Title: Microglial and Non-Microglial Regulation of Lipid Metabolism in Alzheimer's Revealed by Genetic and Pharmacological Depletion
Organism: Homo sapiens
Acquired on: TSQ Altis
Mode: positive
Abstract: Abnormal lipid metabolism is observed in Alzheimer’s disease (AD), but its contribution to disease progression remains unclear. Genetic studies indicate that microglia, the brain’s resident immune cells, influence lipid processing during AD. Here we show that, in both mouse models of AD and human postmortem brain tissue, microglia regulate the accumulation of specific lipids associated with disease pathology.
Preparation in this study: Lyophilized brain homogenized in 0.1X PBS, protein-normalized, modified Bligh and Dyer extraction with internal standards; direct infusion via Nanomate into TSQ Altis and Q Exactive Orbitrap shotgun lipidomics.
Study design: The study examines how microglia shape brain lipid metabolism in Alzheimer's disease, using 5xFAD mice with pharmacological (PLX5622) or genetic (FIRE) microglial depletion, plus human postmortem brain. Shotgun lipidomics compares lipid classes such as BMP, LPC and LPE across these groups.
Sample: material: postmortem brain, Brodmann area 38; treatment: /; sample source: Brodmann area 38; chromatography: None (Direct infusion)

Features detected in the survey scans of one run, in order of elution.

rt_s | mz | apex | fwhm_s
345 | 842.2 | 1.5e5 | 5
346 | 872.1 | 2.0e5 | 14
346 | 837.2 | 1.6e5 | 11
346 | 993.2 | 1.6e5 | 8
347 | 945.1 | 1.9e5 | 19
347 | 949.1 | 1.8e5 | 22
347 | 987.1 | 1.6e5 | 6
347 | 870.0 | 1.5e5 | 5
348 | 893.0 | 1.9e5 | 18
348 | 995.1 | 1.6e5 | 9
348 | 970.0 | 1.5e5 | 18
348 | 973.3 | 1.5e5 | 8
349 | 642.0 | 2.0e5 | 13
349 | 911.6 | 2.0e5 | 42
349 | 647.9 | 1.9e5 | 10
349 | 992.8 | 1.8e5 | 24
349 | 985.5 | 1.9e5 | 13
349 | 980.7 | 1.8e5 | 24
350 | 866.7 | 2.0e5 | 11
350 | 827.1 | 1.5e5 | 6
351 | 978.7 | 2.0e5 | 52
351 | 954.3 | 2.0e5 | 11
351 | 628.2 | 1.9e5 | 28
351 | 973.8 | 1.8e5 | 20
352 | 806.3 | 1.8e5 | 6
352 | 811.0 | 1.5e5 | 10
352 | 977.1 | 1.4e5 | 11
353 | 945.1 | 2.0e5 | 6
353 | 991.4 | 1.9e5 | 16
353 | 873.1 | 1.9e5 | 6
353 | 998.1 | 1.8e5 | 47
353 | 894.0 | 1.6e5 | 11
353 | 935.8 | 1.4e5 | 6
354 | 988.3 | 2.0e5 | 49
354 | 639.7 | 2.0e5 | 16
354 | 960.5 | 2.0e5 | 11
354 | 991.8 | 1.7e5 | 14
354 | 936.9 | 1.7e5 | 32
355 | 902.1 | 1.9e5 | 17
355 | 986.4 | 1.8e5 | 12
355 | 888.3 | 1.7e5 | 14
356 | 668.5 | 2.0e5 | 5
356 | 642.4 | 1.9e5 | 11
357 | 662.2 | 1.9e5 | 11
357 | 983.5 | 1.8e5 | 10
357 | 982.0 | 1.4e5 | 15
358 | 859.0 | 2.0e5 | 10
358 | 867.2 | 2.0e5 | 35
358 | 977.9 | 1.8e5 | 10
358 | 966.2 | 1.8e5 | 14
358 | 963.0 | 1.6e5 | 8
358 | 904.4 | 2.0e5 | 14
358 | 918.0 | 1.9e5 | 16
358 | 979.8 | 1.6e5 | 27
358 | 666.1 | 1.5e5 | 6
359 | 670.8 | 2.0e5 | 8
359 | 684.9 | 2.0e5 | 22
359 | 910.0 | 1.8e5 | 30
359 | 954.7 | 1.8e5 | 13
359 | 641.5 | 1.6e5 | 9
360 | 646.2 | 2.0e5 | 9
360 | 962.8 | 1.9e5 | 64
360 | 996.3 | 1.9e5 | 27
360 | 865.0 | 1.9e5 | 12
361 | 625.9 | 2.0e5 | 9
361 | 686.5 | 2.0e5 | 5
361 | 959.1 | 2.0e5 | 26
361 | 968.4 | 1.9e5 | 44
361 | 601.8 | 1.9e5 | 10
361 | 937.4 | 1.9e5 | 320
362 | 924.9 | 2.0e5 | 17
362 | 627.8 | 2.0e5 | 15
362 | 986.8 | 1.8e5 | 10
362 | 991.1 | 1.8e5 | 6
362 | 990.0 | 1.7e5 | 42
362 | 973.0 | 1.7e5 | 19
363 | 883.3 | 1.9e5 | 11
363 | 974.6 | 1.8e5 | 10
363 | 951.1 | 1.7e5 | 7
363 | 887.9 | 1.5e5 | 15
363 | 940.0 | 1.5e5 | 6
364 | 985.9 | 1.9e5 | 37
364 | 952.0 | 1.8e5 | 27
364 | 998.8 | 1.8e5 | 27
364 | 845.3 | 1.6e5 | 9
365 | 904.2 | 1.9e5 | 8
365 | 925.9 | 1.8e5 | 24
366 | 877.1 | 2.0e5 | 9
366 | 925.6 | 1.9e5 | 30
366 | 612.1 | 1.7e5 | 11
366 | 915.5 | 1.9e5 | 7
366 | 933.8 | 1.9e5 | 27
367 | 967.8 | 2.0e5 | 19
367 | 963.6 | 1.8e5 | 29
367 | 943.0 | 1.5e5 | 7
368 | 993.3 | 1.7e5 | 8
369 | 981.0 | 1.9e5 | 8
369 | 875.3 | 1.8e5 | 11
369 | 976.7 | 1.8e5 | 29
369 | 614.3 | 1.6e5 | 6
